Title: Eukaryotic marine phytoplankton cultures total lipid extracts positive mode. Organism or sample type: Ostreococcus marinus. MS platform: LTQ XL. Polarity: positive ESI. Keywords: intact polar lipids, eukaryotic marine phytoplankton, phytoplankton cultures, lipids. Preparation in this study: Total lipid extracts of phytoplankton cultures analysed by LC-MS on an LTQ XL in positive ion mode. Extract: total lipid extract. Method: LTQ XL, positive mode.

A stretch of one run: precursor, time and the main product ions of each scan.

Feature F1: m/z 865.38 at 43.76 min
strong (>30%): 633.3499 665.3589
medium (5-30%): 634.3692 666.3582 802.3438
weak (<5%): 249.0591 801.3743

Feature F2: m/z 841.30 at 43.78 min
strong (>30%): 609.3229 641.3331
medium (5-30%): 249.0637 323.1918 610.3391 642.4641
weak (<5%): 355.1201 607.3934

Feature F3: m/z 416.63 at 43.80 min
strong (>30%): 356.0048 356.8499
medium (5-30%): 301.0549 302.9505
weak (<5%): 299.9174 327.9792 370.9455 398.9634 415.1291

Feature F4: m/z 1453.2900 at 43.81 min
strong (>30%): 1326.1548 1326.7639 1332.4496 1356.5153 1360.9280 1362.6893 1396.3275 1417.6986 1418.6334 1420.1168 1427.4637 1428.6429
medium (5-30%): 915.3037 1199.7134 1270.4750 1324.6184 1327.7838 1361.8899 1379.5347 1383.7900 1393.5370 1405.5844

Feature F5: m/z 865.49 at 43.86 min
strong (>30%): 633.3223 634.4232 665.3620
medium (5-30%): 249.0253 666.4454
weak (<5%): 802.4107

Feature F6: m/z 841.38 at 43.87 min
strong (>30%): 609.3404 641.3694
medium (5-30%): 249.1447 323.1532 610.3624 642.4468
weak (<5%): 355.2669

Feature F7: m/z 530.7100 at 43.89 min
strong (>30%): 414.9296 415.9591 416.9153 469.8401 484.8078
medium (5-30%): 351.0293 401.4055 403.7404 412.7386 413.9636 417.9353 441.5224 461.9653 462.7455 470.7877 473.4684 485.9588 486.9411 488.3807 502.2524 511.1751 512.1909

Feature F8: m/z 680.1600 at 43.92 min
strong (>30%): 632.7000 633.6797
medium (5-30%): 318.9573 479.0820 564.8365 566.9344 593.7228 594.8955 610.7925 612.8748 620.5390 623.1245 634.6826 660.3362 661.3597 662.5291 663.3983
weak (<5%): 386.8858 563.6086 595.9292 612.1895 646.9672

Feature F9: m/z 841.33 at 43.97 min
strong (>30%): 609.3141 641.2927
medium (5-30%): 249.0759 323.1483 607.3480 610.3528
weak (<5%): 355.2388 639.3445

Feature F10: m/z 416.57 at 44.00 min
strong (>30%): 355.9454 356.7921
medium (5-30%): 299.8607 300.9242 302.0066 302.9263 373.3630 374.4588
weak (<5%): 328.0199 354.7961 371.0984

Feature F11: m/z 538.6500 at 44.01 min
strong (>30%): 281.1856 282.1193 303.2264 308.9800 310.9455 318.9623 422.7818 423.9680 424.9174 477.8030 519.7255 520.8228
medium (5-30%): 283.1995 309.8801 319.9760 432.9876 435.2283 475.4230 479.0010 491.4969 495.6646 505.0832

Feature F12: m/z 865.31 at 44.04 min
strong (>30%): 633.3234 665.3564
medium (5-30%): 634.4206 666.3961
weak (<5%): 249.1105 802.2733

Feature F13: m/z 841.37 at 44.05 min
strong (>30%): 609.2958 641.2621
medium (5-30%): 249.0876 323.1539 607.3825 610.3506
weak (<5%): 355.1661 639.4129 642.3707

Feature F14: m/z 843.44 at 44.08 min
strong (>30%): 609.3587 610.3757 641.3660
medium (5-30%): 249.0931 323.1608 611.3956 642.3885 643.4501 660.8069
weak (<5%): 355.1822 661.7503

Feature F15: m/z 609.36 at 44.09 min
strong (>30%): 249.0501 323.1661
medium (5-30%): 185.1424 203.1638 213.1846 231.0725 250.1422 324.1885
weak (<5%): 175.0729 221.1728 269.2679

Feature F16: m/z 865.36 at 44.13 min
strong (>30%): 633.3742 665.3802
medium (5-30%): 634.3867 666.4319
weak (<5%): 249.0578 801.4354 802.3796

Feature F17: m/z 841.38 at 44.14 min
strong (>30%): 609.2734 641.3665
medium (5-30%): 249.1082 323.1254 607.3688 610.2994 639.3693
weak (<5%): 355.2231 640.3329

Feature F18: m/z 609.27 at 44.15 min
strong (>30%): 249.0759 323.1434
medium (5-30%): 185.2024 203.0461 213.0995 250.1483 324.2596
weak (<5%): 175.0491 231.2089 269.2079

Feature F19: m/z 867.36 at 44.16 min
strong (>30%): 633.3739 634.3669 665.3972
medium (5-30%): 635.3957 666.3922 667.4494
weak (<5%): 249.1753

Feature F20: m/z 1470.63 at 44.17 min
strong (>30%): 1154.7539 1242.5051 1255.5726 1296.4725 1344.2852 1345.1785 1349.9854 1377.5095 1378.5466 1400.3827 1401.1136 1402.0538 1429.4495 1434.4237 1435.3472 1436.1504 1437.2059 1441.9574 1445.2471 1446.7968
medium (5-30%): 1388.2878 1438.4816

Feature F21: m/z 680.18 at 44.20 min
strong (>30%): 632.6776 633.7911 660.4489 662.5562 663.3406
medium (5-30%): 452.9645 479.2909 496.8328 544.8470 564.5674 565.6622 566.9776 593.5225 595.0489 610.7345 611.8731 612.9529 621.9128 623.0285 634.8166 650.7514 661.3865

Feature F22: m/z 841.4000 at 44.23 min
strong (>30%): 609.3968 641.3578
medium (5-30%): 249.0927 323.1562 355.2374 607.3389 608.5170 610.4056 639.3887 640.5513
weak (<5%): 642.4583

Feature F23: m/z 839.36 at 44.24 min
strong (>30%): 607.3777 639.3629
medium (5-30%): 249.1556 323.0969 608.3608 640.3953
weak (<5%): 355.1270 776.8495 777.5103

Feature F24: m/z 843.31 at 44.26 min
strong (>30%): 609.3438 610.3683 641.3047
medium (5-30%): 249.0974 323.1603 611.4164 642.3643
weak (<5%): 355.1373 643.3900

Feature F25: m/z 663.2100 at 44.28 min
strong (>30%): 551.2578 607.2943
medium (5-30%): 318.9266 480.9507 547.8159 548.8909 593.8156 594.8510 595.9555
weak (<5%): 433.9120 434.9531 479.9052 495.1980 546.7972 549.8708

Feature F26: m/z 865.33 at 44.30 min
strong (>30%): 633.3517 665.3882
medium (5-30%): 634.4517 666.3614
weak (<5%): 249.1486 801.3408 802.3774

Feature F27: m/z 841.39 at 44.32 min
strong (>30%): 609.3701 641.3943
medium (5-30%): 249.1508 323.2485 607.3834 608.3408 610.4600 639.2774 640.3397
weak (<5%): 355.2439 642.4407

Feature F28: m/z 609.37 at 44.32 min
strong (>30%): 249.0681 323.1307
medium (5-30%): 185.1411 203.0385 213.1490 250.1263 324.2228
weak (<5%): 221.1556 231.1496 269.2509

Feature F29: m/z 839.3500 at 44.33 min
strong (>30%): 607.3529 639.3312
medium (5-30%): 249.0916 323.1404 608.3770 640.4195 777.5024
weak (<5%): 355.1664

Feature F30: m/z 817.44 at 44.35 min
strong (>30%): 585.3599 617.4100
medium (5-30%): 249.0723 583.4066 584.3578 586.4551 616.3576 618.3968

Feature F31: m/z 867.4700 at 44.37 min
strong (>30%): 633.3690 634.3682 665.3713
medium (5-30%): 635.3680 666.3705 667.3932
weak (<5%): 249.1454

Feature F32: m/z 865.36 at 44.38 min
strong (>30%): 633.3274 665.3502
medium (5-30%): 634.4205 666.3724
weak (<5%): 249.1358 801.3331 802.3638

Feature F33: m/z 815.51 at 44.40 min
strong (>30%): 583.3459 584.3614 615.3782
medium (5-30%): 249.1370 323.2131 582.4125 614.3522 616.3638 753.4257
weak (<5%): 581.2781 752.3501 796.4465

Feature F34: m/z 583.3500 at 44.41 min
strong (>30%): 249.0432 323.1107
medium (5-30%): 185.1375 213.0436 250.1185
weak (<5%): 203.0597 267.0472 324.2236

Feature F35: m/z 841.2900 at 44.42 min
strong (>30%): 607.3636 608.4216 609.3726 639.3956 641.3354
medium (5-30%): 249.0997 323.1534 355.2239 640.4184
weak (<5%): 610.2794

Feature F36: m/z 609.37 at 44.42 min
strong (>30%): 249.0687 323.0917
medium (5-30%): 185.1856 203.2055 213.1183 250.1609 324.1245
weak (<5%): 221.1850 231.1726 267.1433

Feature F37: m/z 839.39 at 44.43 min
strong (>30%): 607.3642 639.3294
medium (5-30%): 249.0606 323.1403 608.3069 640.3270 777.3972
weak (<5%): 355.2791

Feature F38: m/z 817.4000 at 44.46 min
strong (>30%): 584.6057 585.3968 617.4053
medium (5-30%): 249.1592 583.5186 586.4610 615.4599 616.3904 618.3699

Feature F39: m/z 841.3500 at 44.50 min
strong (>30%): 607.3245 608.3729 609.3488 639.3900 641.3593
medium (5-30%): 249.0882 323.1330 355.2440 640.3867
weak (<5%): 610.4577

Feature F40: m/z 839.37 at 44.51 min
strong (>30%): 607.3243 639.3334
medium (5-30%): 249.1730 323.2363 608.3275 640.3338 777.4540
weak (<5%): 355.1600

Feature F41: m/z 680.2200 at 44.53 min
strong (>30%): 663.4322
medium (5-30%): 479.3301 544.9336 610.7335 612.6628 620.7330 632.8622 633.8495 660.5800 661.4553 662.3503
weak (<5%): 481.4213 496.8609 542.7718 564.9202 566.7902 611.7982 622.7900

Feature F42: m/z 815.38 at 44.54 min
strong (>30%): 583.3643 615.4000
medium (5-30%): 249.0847 323.2227 581.5317 582.5370 584.4222 614.3615 616.3365 753.3856
weak (<5%): 752.3845

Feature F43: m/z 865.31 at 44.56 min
strong (>30%): 633.3977 665.4102
medium (5-30%): 634.3480 801.3026 802.3759
weak (<5%): 249.2045 666.4574

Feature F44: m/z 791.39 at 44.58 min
strong (>30%): 559.3622 591.3768
medium (5-30%): 249.1177 557.3646 558.3303 560.4620 590.3475 592.4479

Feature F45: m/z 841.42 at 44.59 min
strong (>30%): 607.3895 608.3627 609.3434 639.3121
medium (5-30%): 249.1031 323.1584 355.2762 640.3787 641.3762

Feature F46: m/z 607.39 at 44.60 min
strong (>30%): 249.0403 323.1353
medium (5-30%): 203.1861 250.0776 267.3268 324.2170
weak (<5%): 185.1698 204.1194 213.2053 231.1082

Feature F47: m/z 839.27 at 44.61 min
strong (>30%): 607.3463 639.3542
medium (5-30%): 249.1584 323.2534 608.4398
weak (<5%): 355.2374 640.3466 777.3834

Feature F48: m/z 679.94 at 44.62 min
strong (>30%): 479.0727 610.7097 632.6908 660.4443 661.4271 662.5068 663.3698
medium (5-30%): 227.0777 428.9867 496.8016 542.8021 544.8013 564.7360 580.7953 611.7341 612.7671 620.7244 621.8267 623.0920 624.2382 633.8892 634.8009

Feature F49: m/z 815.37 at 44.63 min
strong (>30%): 583.3950 615.3653
medium (5-30%): 249.1324 323.1518 582.4798 584.3392 614.4094 616.3465 752.4073
weak (<5%): 581.2991

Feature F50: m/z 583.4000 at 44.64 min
strong (>30%): 249.0449 323.2050
medium (5-30%): 185.1843 203.0507 213.1181 250.1112 324.2244
weak (<5%): 175.1819 221.1642 231.1572 243.1360

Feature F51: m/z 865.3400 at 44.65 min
strong (>30%): 633.3812 665.3763
medium (5-30%): 634.3643 666.4423 801.3680
weak (<5%): 249.1576 802.4125

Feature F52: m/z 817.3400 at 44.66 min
strong (>30%): 583.3233 584.3332 585.3408 615.3151 617.3720
medium (5-30%): 249.0765 616.3297
weak (<5%): 323.1426 586.3333

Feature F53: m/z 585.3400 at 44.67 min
strong (>30%): 249.0345
medium (5-30%): 185.1323 203.1170 213.1196 250.1695 323.1929 324.1243
weak (<5%): 175.1920 231.1807 267.0348

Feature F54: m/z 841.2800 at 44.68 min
strong (>30%): 607.3991 608.4049 609.4016 639.4052
medium (5-30%): 249.1140 323.1446 355.1815 640.3988 641.4510

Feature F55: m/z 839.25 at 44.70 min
strong (>30%): 607.3043 639.3367
medium (5-30%): 249.0674 323.1559
weak (<5%): 355.1564 608.4483 775.2156 776.3221 777.4789

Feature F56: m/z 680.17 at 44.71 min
strong (>30%): 663.2234
medium (5-30%): 479.1848 544.6943 564.8104 610.7433 611.6915 612.8634 620.6598 622.9886 632.7150 633.7062 660.4137 661.4395
weak (<5%): 408.8414 481.3833 496.7730 542.6447 678.3165

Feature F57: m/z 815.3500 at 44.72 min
strong (>30%): 583.3799 615.4004
medium (5-30%): 249.1309 323.1494 581.3325 582.5147 584.3718 614.4672
weak (<5%): 616.3690 752.3394

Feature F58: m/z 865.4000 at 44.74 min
strong (>30%): 633.3618 665.3171
medium (5-30%): 634.3428 666.4276 801.3267 802.3320
weak (<5%): 249.1533

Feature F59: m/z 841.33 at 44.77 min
strong (>30%): 607.3674 608.3965 639.3550
medium (5-30%): 249.0869 323.1889 609.3749 640.3716 641.3769
weak (<5%): 355.2712

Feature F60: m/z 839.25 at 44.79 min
strong (>30%): 607.3289 639.3271
medium (5-30%): 249.1101 323.1264 608.4273 640.4269
weak (<5%): 355.1509 776.3133 777.4002

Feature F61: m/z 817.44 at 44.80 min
strong (>30%): 583.4230 584.3712 585.3601 616.3903 617.3777
medium (5-30%): 249.0859 586.3146 615.4874
weak (<5%): 323.1899 582.5334

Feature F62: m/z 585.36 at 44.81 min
strong (>30%): 249.0391 250.1294
medium (5-30%): 185.0536 203.2025 213.0353 231.1983 323.1042 324.2108
weak (<5%): 221.1558 251.1386 267.1265

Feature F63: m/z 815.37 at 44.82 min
strong (>30%): 583.3865 615.3876
medium (5-30%): 249.1006 323.1676 581.3536 582.5504 584.3360 614.5559
weak (<5%): 613.3871 616.3991 752.2517 753.3530
